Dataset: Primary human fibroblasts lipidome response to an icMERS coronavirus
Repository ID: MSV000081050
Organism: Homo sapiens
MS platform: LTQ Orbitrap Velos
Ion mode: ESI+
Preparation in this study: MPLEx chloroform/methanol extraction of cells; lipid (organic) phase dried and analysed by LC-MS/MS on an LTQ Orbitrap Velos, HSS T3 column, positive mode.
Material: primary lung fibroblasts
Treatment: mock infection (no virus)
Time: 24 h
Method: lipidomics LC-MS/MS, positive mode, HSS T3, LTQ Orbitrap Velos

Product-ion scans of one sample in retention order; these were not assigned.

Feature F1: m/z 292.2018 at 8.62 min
124.0201: 50; 125.0134: 58; 165.0298: 44; 177.0863: 78; 179.0359: 155; 189.0217: 56; 190.1590: 93; 192.1446: 47; 200.1047: 44; 206.8875: 69; 209.1549: 786; 210.1263: 311; 218.0803: 41; 220.1597: 46; 234.1490: 45; 246.2272: 144; 247.0628: 167; 257.1789: 64; 264.2849: 55; 269.1425: 79; 274.2368: 1000; 275.0740: 410

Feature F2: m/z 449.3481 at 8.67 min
376.3571: 1000; 404.3830: 143; 431.4212: 118; 432.2440: 93

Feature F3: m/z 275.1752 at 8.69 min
113.0954: 44; 121.1388: 84; 149.0932: 167; 169.0572: 41; 173.1943: 118; 175.1777: 82; 187.2122: 145; 191.1733: 49; 203.2293: 139; 215.1883: 184; 216.0837: 70; 217.1521: 62; 219.1523: 506; 229.1958: 173; 231.2740: 63; 233.2039: 147; 234.2245: 78; 247.2158: 415; 248.2019: 85; 257.2325: 1000; 258.2625: 185

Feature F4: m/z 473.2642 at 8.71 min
211.1140: 163; 267.0842: 215; 316.7102: 152; 329.2070: 144; 334.1529: 168; 341.3399: 176; 353.2252: 235; 362.2929: 144; 371.3329: 398; 374.2269: 184; 388.2895: 180; 405.2627: 219; 415.2101: 394; 415.9185: 183; 417.2775: 270; 428.3855: 728; 429.2309: 290; 437.2766: 189; 441.2272: 375; 455.3199: 1000; 456.3547: 495; 464.6637: 181

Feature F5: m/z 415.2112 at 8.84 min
118.9602: 1000; 127.0264: 85; 133.0103: 45; 277.1812: 68; 279.2036: 51; 295.2105: 201; 299.2608: 64; 355.2506: 81; 397.3626: 138

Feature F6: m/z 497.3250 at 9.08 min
207.2411: 91; 209.1119: 94; 311.3878: 101; 363.2872: 116; 367.1307: 133; 371.2707: 111; 379.2506: 152; 381.1973: 95; 410.3127: 598; 412.2785: 148; 433.2145: 97; 437.3980: 314; 439.2676: 347; 441.3683: 339; 442.3486: 121; 451.4406: 103; 452.4295: 106; 462.4872: 97; 471.4228: 88; 479.3015: 294; 480.3940: 1000; 489.1694: 172

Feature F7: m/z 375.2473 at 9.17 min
98.0439: 58; 209.1180: 122; 219.1328: 42; 270.2903: 141; 275.3390: 53; 290.1533: 45; 293.2529: 1000; 302.3229: 461; 315.2022: 54; 318.2845: 57; 356.7275: 96; 358.3195: 963; 359.3001: 41

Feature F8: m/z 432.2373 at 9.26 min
95.9131: 69; 98.9839: 1000; 105.0697: 133; 110.0644: 53; 128.9536: 200; 133.0853: 107; 208.9527: 338; 210.9506: 346; 218.8659: 71; 219.7620: 73; 331.1301: 461; 335.9958: 74; 387.1945: 513

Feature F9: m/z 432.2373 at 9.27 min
321.0255: 228; 323.0719: 202; 330.3195: 48; 369.4012: 47; 387.2340: 1000; 414.1631: 138; 415.2905: 591

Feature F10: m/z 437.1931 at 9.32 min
210.2565: 289; 227.2147: 110; 290.2717: 68; 307.3214: 79; 323.1945: 69; 325.0283: 136; 333.3622: 76; 336.4034: 313; 351.9834: 78; 352.9604: 80; 361.1351: 71; 363.2681: 62; 374.3948: 231; 377.3519: 318; 379.3213: 585; 392.4553: 1000; 393.0698: 72; 395.2300: 65; 411.2786: 60; 419.3012: 615; 420.3438: 439; 428.5091: 126

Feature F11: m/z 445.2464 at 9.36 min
369.2874: 45; 370.3210: 48; 427.2050: 142; 428.4202: 129; 429.1193: 1000; 436.8029: 63

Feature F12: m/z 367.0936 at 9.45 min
149.0209: 80; 285.1111: 58; 293.1316: 98; 305.2945: 54; 307.2137: 141; 309.0168: 1000; 323.2465: 54; 324.2891: 63; 331.2467: 50; 340.1310: 197; 349.2128: 496

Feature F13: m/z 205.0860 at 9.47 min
81.0748: 168; 89.0254: 60; 109.1229: 264; 123.0238: 106; 131.0728: 47; 135.0368: 242; 145.0616: 82; 149.0645: 820; 163.0991: 330; 163.9332: 538; 177.1846: 232; 187.1907: 1000; 188.0208: 333; 189.9765: 74

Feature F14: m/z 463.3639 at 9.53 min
129.1033: 65; 165.1122: 51; 313.1533: 42; 330.3589: 51; 344.9125: 53; 353.8427: 44; 361.0564: 67; 376.3563: 1000; 381.2435: 51; 390.3053: 130; 399.2097: 63; 403.0981: 281; 405.3272: 101; 407.1851: 564; 408.3332: 102; 418.7957: 59; 421.2296: 98; 427.0645: 131; 445.2962: 306; 446.2005: 692; 454.9401: 69

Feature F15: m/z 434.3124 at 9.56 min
98.9838: 748; 123.9808: 172; 128.9534: 467; 336.3536: 243; 350.2438: 1000; 376.2596: 686; 416.2911: 998; 434.3129: 984

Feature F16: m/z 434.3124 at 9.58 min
120.9608: 42; 184.1899: 54; 303.2534: 50; 320.9514: 149; 322.9926: 286; 324.2768: 70; 325.0667: 125; 333.2458: 86; 351.3335: 41; 353.2852: 60; 375.1890: 97; 376.2947: 228; 389.2820: 468; 390.3329: 91; 399.0672: 87; 416.3445: 1000; 417.2987: 105; 425.4486: 105; 426.2293: 46

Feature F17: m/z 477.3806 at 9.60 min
102.0523: 1000; 128.9432: 160; 250.2634: 262; 364.1277: 147; 373.1624: 113; 376.3867: 282; 378.3080: 123; 390.4449: 194; 391.4232: 94; 392.9734: 121; 404.4007: 121; 417.1039: 158; 419.2432: 138; 420.3593: 75; 421.3492: 82; 432.2683: 176; 434.3916: 110; 439.3873: 248; 441.3890: 102; 459.4290: 418; 460.4499: 462; 469.0035: 176

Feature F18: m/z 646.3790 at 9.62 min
201.1253: 60; 291.2026: 70; 303.2466: 47; 351.0645: 88; 401.2422: 185; 501.1120: 75; 528.5117: 44; 529.4371: 43; 533.6888: 100; 557.6922: 145; 558.6768: 122; 561.5406: 102; 569.4877: 58; 583.3264: 44; 586.3172: 153; 588.2789: 49; 592.4740: 59; 601.4205: 1000; 608.0499: 53; 614.9773: 48; 628.6332: 243; 629.6304: 79

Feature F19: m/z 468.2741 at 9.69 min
213.1522: 164; 220.9962: 234; 298.2105: 253; 338.1900: 144; 352.2717: 130; 365.1095: 171; 377.2428: 134; 380.4382: 177; 382.2365: 175; 383.2010: 469; 383.9725: 135; 387.1818: 302; 393.1570: 190; 405.2615: 211; 407.4103: 144; 408.2357: 267; 409.2899: 290; 410.4426: 364; 423.3388: 618; 425.3578: 219; 450.3799: 945; 451.4350: 1000

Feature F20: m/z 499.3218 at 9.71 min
191.1347: 281; 286.2423: 217; 295.1741: 201; 311.2230: 231; 353.3274: 198; 365.4213: 309; 402.2632: 250; 411.4744: 238; 412.3024: 690; 415.0997: 205; 427.3623: 184; 439.1298: 676; 441.3005: 907; 443.2694: 304; 454.2949: 198; 455.2026: 687; 456.2007: 213; 481.2018: 921; 482.3718: 434; 488.0797: 193; 490.8898: 1000; 494.5886: 539

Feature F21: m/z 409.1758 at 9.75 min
123.1175: 52; 140.0876: 79; 237.1361: 73; 243.1441: 65; 279.2159: 71; 289.2956: 72; 305.2542: 51; 309.3156: 108; 318.0617: 59; 325.0956: 52; 327.1643: 212; 335.2149: 53; 336.1705: 154; 349.2256: 234; 351.3103: 152; 363.3893: 78; 364.3831: 204; 366.9585: 60; 373.1909: 70; 374.4489: 129; 391.2371: 1000; 392.2663: 847

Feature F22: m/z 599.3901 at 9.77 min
159.0687: 76; 166.1260: 69; 184.1141: 801; 216.1024: 710; 217.0027: 48; 298.2198: 1000; 302.2162: 181; 385.2672: 197; 410.3199: 67; 424.7177: 53; 459.3296: 97; 467.4333: 402; 487.4882: 53; 499.4584: 716; 514.0851: 84; 515.2864: 63; 541.2863: 69; 554.5727: 205; 563.4672: 60; 581.3126: 374; 583.0057: 54; 591.2126: 179

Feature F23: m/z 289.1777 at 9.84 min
85.0362: 43; 88.0960: 84; 106.0485: 356; 107.1174: 129; 145.1275: 136; 149.0612: 65; 163.0912: 93; 167.0749: 51; 201.1467: 40; 203.0605: 57; 215.0598: 46; 227.1962: 103; 229.2148: 53; 243.1736: 115; 244.9304: 43; 253.2469: 100; 261.2061: 177; 271.2032: 1000

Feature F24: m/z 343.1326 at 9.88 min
104.9664: 574; 221.1386: 254; 223.0826: 1000; 240.2382: 613; 243.1757: 55; 283.1459: 54; 285.2959: 64; 286.2742: 42; 325.1718: 170

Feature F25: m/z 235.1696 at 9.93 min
112.9995: 72; 115.1314: 135; 118.1404: 130; 119.0701: 101; 123.0037: 44; 151.0230: 50; 153.0695: 51; 154.1058: 54; 161.0232: 73; 165.1205: 61; 167.0619: 127; 175.1320: 54; 177.0524: 186; 179.0267: 97; 189.1760: 188; 193.1057: 171; 203.0596: 100; 207.0063: 174; 208.1789: 48; 217.0951: 1000; 218.2056: 87

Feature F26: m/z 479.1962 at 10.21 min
392.2726: 1000; 402.3460: 90; 421.2131: 42; 423.2121: 245; 434.3538: 135; 447.2912: 42; 461.4479: 109

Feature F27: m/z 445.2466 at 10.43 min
387.2643: 48; 427.3795: 180; 428.3169: 101; 429.1577: 1000; 436.9999: 165

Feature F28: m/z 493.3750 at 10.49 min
102.1370: 333; 269.1604: 76; 278.1974: 128; 342.9672: 88; 381.3369: 135; 392.3821: 837; 395.3816: 81; 403.8361: 100; 408.2017: 160; 408.9290: 88; 417.4382: 135; 430.3566: 81; 433.0497: 149; 435.2260: 306; 436.1283: 166; 447.2395: 104; 448.5341: 607; 457.3036: 92; 467.0772: 102; 475.3824: 389; 476.3669: 1000; 484.0101: 95

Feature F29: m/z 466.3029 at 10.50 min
235.1189: 91; 236.1268: 82; 253.1292: 72; 291.1941: 1000; 337.1869: 107; 375.2512: 307

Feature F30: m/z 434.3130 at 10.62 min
102.0577: 87; 265.2947: 112; 321.1375: 150; 323.0182: 279; 324.0533: 75; 324.9721: 133; 332.3107: 61; 349.0590: 89; 350.3085: 1000; 351.2666: 82; 355.4086: 76; 362.1472: 78; 371.4390: 155; 376.3589: 287; 388.3844: 71; 389.3310: 133; 391.1508: 108; 392.4118: 250; 406.3562: 61; 408.8391: 191; 416.1412: 492; 417.3276: 364

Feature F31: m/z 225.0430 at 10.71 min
105.0332: 942; 165.0541: 50; 166.9572: 1000; 184.8896: 67; 184.9686: 56; 197.0968: 45; 209.0287: 466; 211.0084: 130

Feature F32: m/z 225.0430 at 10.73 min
105.0235: 507; 141.0021: 83; 149.1859: 59; 151.0977: 69; 165.1885: 43; 179.2245: 97; 189.1586: 109; 207.1346: 656; 209.0013: 1000; 209.9652: 41; 210.9944: 183

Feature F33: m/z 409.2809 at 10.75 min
167.1187: 53; 185.0600: 79; 237.1099: 54; 255.1242: 79; 261.1151: 117; 271.3328: 56; 273.1071: 53; 311.1825: 47; 323.1082: 44; 325.1116: 60; 333.2701: 47; 335.3773: 50; 348.2700: 46; 349.3625: 190; 351.2509: 122; 363.2980: 88; 364.3185: 198; 365.0218: 86; 374.3333: 100; 377.1513: 66; 391.3357: 1000; 392.2746: 306

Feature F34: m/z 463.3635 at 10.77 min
269.1078: 68; 343.1548: 200; 344.1770: 87; 358.2855: 72; 360.1036: 73; 376.3294: 409; 378.3695: 115; 379.0884: 143; 381.0947: 90; 383.3668: 77; 390.3031: 119; 403.4929: 71; 405.4088: 143; 417.3025: 62; 418.2836: 107; 419.1014: 236; 422.4303: 77; 423.9350: 100; 440.9538: 66; 445.3163: 513; 446.1992: 1000; 454.7599: 282

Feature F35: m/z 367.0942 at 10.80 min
100.8710: 57; 120.9840: 51; 128.9533: 142; 149.0600: 129; 160.0429: 138; 207.1236: 56; 215.7978: 79; 224.0848: 58; 247.0729: 1000; 295.7829: 64; 302.7727: 60

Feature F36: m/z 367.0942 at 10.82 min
160.0019: 82; 229.2213: 67; 245.1636: 68; 247.0837: 753; 254.2553: 40; 279.1836: 68; 307.3757: 168; 309.1702: 1000; 311.2569: 104; 321.3593: 95; 325.3329: 87; 331.3325: 81; 335.1865: 87; 340.2281: 366; 341.0928: 60; 349.2126: 762; 350.2420: 76

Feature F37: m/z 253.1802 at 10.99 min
95.0929: 50; 120.9758: 47; 122.9612: 86; 127.0184: 47; 128.9588: 41; 137.0900: 49; 147.1398: 46; 151.1325: 81; 171.0099: 47; 177.0861: 90; 179.0916: 97; 183.1627: 76; 189.1928: 45; 193.0014: 97; 195.1304: 41; 197.0595: 259; 207.2038: 103; 211.2118: 144; 217.2344: 290; 221.2318: 100; 235.1960: 1000; 237.1217: 59

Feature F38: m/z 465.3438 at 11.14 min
319.1775: 331; 337.2589: 67; 392.3062: 643; 421.2340: 1000; 447.3282: 98; 448.3759: 105

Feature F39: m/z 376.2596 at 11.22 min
151.0243: 182; 209.1571: 141; 210.1086: 108; 239.2582: 77; 261.1350: 127; 290.6786: 88; 292.2746: 712; 293.1898: 612; 294.2379: 267; 302.3496: 269; 303.3412: 110; 306.3057: 389; 313.3437: 131; 318.3263: 101; 319.3290: 153; 331.1685: 246; 332.3405: 71; 341.2844: 217; 348.3051: 115; 354.2662: 174; 358.2068: 1000; 359.2737: 181

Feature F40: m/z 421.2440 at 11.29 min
319.2128: 1000; 337.2432: 167; 375.3001: 86; 376.3606: 538

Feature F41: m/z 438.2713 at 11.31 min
128.9535: 127; 291.1949: 45; 308.1969: 262; 309.2000: 662; 374.2402: 43; 375.2472: 503; 392.2553: 83; 393.2571: 1000

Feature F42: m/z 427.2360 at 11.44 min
129.0455: 275; 141.0421: 98; 185.0840: 85; 193.1007: 55; 269.1673: 1000; 287.2581: 297; 306.9893: 58; 315.2279: 281; 325.2320: 75; 328.9236: 60; 341.1410: 164; 341.9842: 89; 343.2466: 67; 359.0507: 74; 367.2819: 79; 368.8560: 108; 371.3054: 54; 383.3433: 98; 391.3872: 80; 409.3536: 407; 410.2787: 150; 418.9532: 89

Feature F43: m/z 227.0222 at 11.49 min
85.1160: 44; 95.1271: 54; 109.0450: 45; 111.1272: 58; 125.0747: 83; 127.0437: 57; 128.9819: 68; 157.1510: 64; 163.1516: 123; 165.1968: 99; 167.1382: 49; 169.2011: 109; 185.1307: 173; 191.1956: 230; 209.1300: 1000

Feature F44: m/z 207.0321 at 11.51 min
56.9836: 49; 120.9980: 63; 123.0309: 68; 129.0638: 1000; 133.1398: 80; 147.1234: 169; 161.0199: 47; 163.0495: 40; 165.0210: 83; 179.0621: 172; 189.0938: 238; 192.9870: 189

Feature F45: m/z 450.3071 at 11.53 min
150.0111: 64; 274.2507: 64; 287.2451: 59; 357.2628: 60; 363.3913: 59; 365.2052: 196; 368.2803: 76; 368.9322: 80; 370.6688: 63; 377.3448: 122; 378.3543: 55; 384.2278: 55; 387.9131: 100; 390.1721: 123; 392.3779: 1000; 394.0738: 52; 405.4091: 312; 418.3144: 86; 424.9141: 65; 432.2603: 498; 433.3131: 150; 441.3228: 156

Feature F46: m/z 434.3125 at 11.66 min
102.1366: 996; 123.1555: 195; 210.9261: 182; 213.0475: 211; 306.3040: 148; 321.0918: 498; 322.9021: 1000; 325.0659: 151; 349.1274: 352; 350.1614: 184; 371.2115: 261; 374.2579: 545; 375.1706: 133; 376.2372: 358; 388.3369: 124; 389.3828: 226; 390.8661: 164; 399.4469: 124; 402.3257: 147; 416.4233: 540; 417.3972: 363; 425.1048: 287

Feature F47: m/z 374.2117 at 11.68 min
329.1649: 1000; 356.3508: 105

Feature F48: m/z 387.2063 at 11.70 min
128.9606: 115; 151.1024: 116; 195.1189: 132; 229.2199: 375; 233.1518: 145; 251.0872: 118; 253.2513: 124; 269.7306: 101; 285.2027: 149; 303.1089: 274; 309.1985: 180; 314.2192: 123; 327.2324: 438; 329.1637: 365; 331.3573: 721; 342.4077: 319; 343.4135: 172; 344.0292: 108; 355.3416: 104; 359.8947: 145; 369.2464: 1000; 370.2722: 327

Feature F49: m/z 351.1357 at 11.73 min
123.0004: 61; 128.8875: 50; 138.1210: 86; 177.0751: 51; 191.0949: 86; 203.0188: 60; 223.7500: 50; 229.0344: 113; 243.1852: 47; 251.2921: 55; 263.1192: 111; 277.3069: 160; 291.1440: 187; 293.2018: 92; 295.0827: 97; 305.2714: 136; 306.2641: 48; 307.1749: 85; 315.3789: 104; 319.9221: 54; 333.3590: 1000; 342.0044: 57

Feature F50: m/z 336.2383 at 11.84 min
94.9475: 96; 133.0789: 131; 144.8642: 106; 149.1079: 199; 150.9565: 100; 159.1392: 137; 171.1514: 127; 181.1894: 82; 195.2024: 130; 212.1620: 120; 217.1688: 102; 250.9975: 116; 251.9898: 126; 256.0892: 98; 260.2457: 110; 264.2574: 205; 279.2734: 122; 291.3185: 318; 294.3094: 192; 304.3398: 117; 318.3269: 1000; 319.3870: 215

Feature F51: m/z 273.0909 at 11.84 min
128.9528: 5; 135.0792: 6; 149.0595: 8; 151.1098: 6; 215.1414: 5; 255.1747: 6; 273.0909: 1000

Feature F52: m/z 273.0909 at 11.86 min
129.0794: 40; 135.0518: 118; 146.8813: 71; 149.0150: 162; 150.9944: 231; 163.0670: 93; 173.0307: 67; 175.0725: 50; 186.7902: 51; 191.0764: 58; 201.0774: 87; 203.1818: 182; 215.1807: 254; 217.2496: 284; 227.1285: 67; 229.1767: 176; 231.1105: 134; 237.1745: 56; 245.2416: 318; 255.1570: 1000

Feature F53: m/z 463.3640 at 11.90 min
245.2012: 53; 299.7167: 95; 307.3766: 62; 343.2188: 50; 352.1841: 54; 376.3435: 506; 378.0061: 93; 379.0330: 84; 381.3698: 52; 400.2971: 81; 403.3211: 66; 404.1671: 54; 405.3131: 53; 417.4402: 42; 419.4480: 63; 420.2560: 117; 425.1940: 85; 428.4674: 67; 432.3000: 52; 445.3450: 756; 446.3336: 1000

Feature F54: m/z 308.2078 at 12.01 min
99.0010: 42; 123.0585: 103; 151.0397: 75; 161.0336: 45; 169.0979: 61; 175.1831: 103; 193.2007: 45; 205.1403: 54; 207.1642: 54; 221.1505: 403; 225.1618: 128; 231.2254: 239; 253.1116: 387; 255.2191: 42; 263.2859: 268; 264.9925: 40; 273.3179: 161; 277.2915: 207; 291.2105: 1000; 292.2659: 62

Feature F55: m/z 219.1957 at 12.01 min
97.0642: 119; 121.0277: 101; 135.0797: 96; 141.0005: 98; 149.0596: 1000; 149.1333: 88; 158.9033: 65; 158.9290: 109; 163.0750: 64; 163.1481: 75; 173.0954: 210; 177.0908: 143; 191.1060: 87; 201.1270: 365; 211.7536: 51

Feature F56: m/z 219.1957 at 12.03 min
88.9594: 59; 109.0439: 180; 135.0653: 443; 148.8180: 347; 159.0335: 483; 161.1487: 90; 163.1877: 706; 175.1027: 132; 177.1405: 260; 178.1418: 69; 201.2366: 1000; 202.2253: 68

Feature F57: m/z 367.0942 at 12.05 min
245.1556: 63; 251.1927: 42; 279.2752: 47; 307.2928: 105; 309.0061: 1000; 321.2303: 77; 322.2820: 54; 331.2013: 81; 340.1882: 308; 349.3179: 506

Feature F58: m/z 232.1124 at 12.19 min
113.8451: 18; 117.9820: 17; 129.1458: 20; 174.1273: 59; 232.1118: 1000

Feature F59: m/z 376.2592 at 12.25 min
128.9308: 57; 220.0586: 61; 248.2685: 131; 250.2527: 68; 272.2216: 65; 277.1701: 92; 290.8656: 122; 292.3071: 357; 293.2630: 375; 294.2413: 197; 302.3469: 239; 303.3358: 110; 316.3187: 237; 317.3280: 144; 318.1655: 61; 331.0942: 367; 332.1187: 94; 333.1357: 111; 348.1711: 85; 358.1041: 1000; 359.2013: 451; 361.3938: 52

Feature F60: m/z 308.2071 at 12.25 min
109.0760: 69; 128.9532: 277; 130.8468: 80; 133.1420: 91; 144.9271: 168; 148.9233: 87; 164.9220: 93; 207.1130: 1000; 224.1392: 665; 245.0192: 84; 251.2383: 74; 266.9878: 108; 268.8918: 233
